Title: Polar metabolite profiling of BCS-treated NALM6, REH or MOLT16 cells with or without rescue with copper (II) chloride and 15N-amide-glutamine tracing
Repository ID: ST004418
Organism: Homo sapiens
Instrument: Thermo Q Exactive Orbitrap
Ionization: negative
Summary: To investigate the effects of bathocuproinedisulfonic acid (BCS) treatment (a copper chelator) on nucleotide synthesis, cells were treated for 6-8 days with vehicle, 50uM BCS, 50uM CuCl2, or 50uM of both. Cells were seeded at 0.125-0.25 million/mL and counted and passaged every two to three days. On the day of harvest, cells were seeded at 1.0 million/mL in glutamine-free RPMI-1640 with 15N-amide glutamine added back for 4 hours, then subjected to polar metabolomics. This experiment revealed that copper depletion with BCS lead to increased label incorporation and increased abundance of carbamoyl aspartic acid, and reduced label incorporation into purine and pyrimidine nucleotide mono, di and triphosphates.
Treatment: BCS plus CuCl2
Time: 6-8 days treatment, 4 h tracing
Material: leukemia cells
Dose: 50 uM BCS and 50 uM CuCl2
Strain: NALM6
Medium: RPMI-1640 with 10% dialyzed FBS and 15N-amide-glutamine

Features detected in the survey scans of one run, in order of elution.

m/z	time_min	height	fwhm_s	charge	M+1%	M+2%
287.058	7.49	4.5e5	28	-	-	-
245.039	7.49	3.7e5	13	-	-	-
273.062	7.49	3.5e5	15	-	-	-
465.070	7.49	3.1e5	13	-	-	-
608.975	7.49	2.0e5	16	-	-	-
425.004	7.49	1.9e5	11	-	-	-
228.997	7.50	9.4e5	12	1	12	44
152.037	7.50	3.2e5	15	-	-	-
115.042	7.50	2.7e5	46	-	-	-
244.047	7.50	2.7e5	11	-	-	-
174.042	7.50	2.5e5	34	-	-	-
187.099	7.50	2.3e5	7	-	-	-
207.052	7.50	2.1e5	10	-	-	-
487.095	7.50	2.1e5	12	-	-	-
343.029	7.50	1.9e5	3	-	-	-
129.026	7.50	1.9e5	6	-	-	-
217.017	7.50	1.8e5	9	-	-	-
475.071	7.50	1.8e5	15	-	-	-
261.076	7.50	1.7e5	12	-	-	-
183.001	7.50	1.5e5	18	-	-	-
75.009	7.52	2.6e6	7	-	-	-
273.977	7.52	7.2e5	4	-	-	-
303.975	7.52	7.0e5	4	-	-	-
113.026	7.52	5.4e5	12	-	-	-
126.907	7.52	5.3e5	7	-	-	-
232.974	7.52	3.9e5	4	-	-	-
231.990	7.52	3.8e5	3	-	-	-
233.982	7.52	2.8e5	4	-	-	-
150.003	7.52	2.7e5	13	-	-	-
395.179	7.52	2.6e5	9	-	-	-
165.998	7.52	2.6e5	12	-	-	-
83.025	7.52	2.6e5	16	-	-	-
191.028	7.52	2.4e5	6	-	-	-
189.092	7.52	2.4e5	12	-	-	-
143.036	7.52	2.3e5	31	-	-	-
309.985	7.52	2.2e5	4	-	-	-
144.032	7.52	2.1e5	41	-	-	-
784.150	7.52	1.8e5	7	-	-	-
185.058	7.52	1.8e5	12	-	-	-
349.014	7.52	1.7e5	14	-	-	-
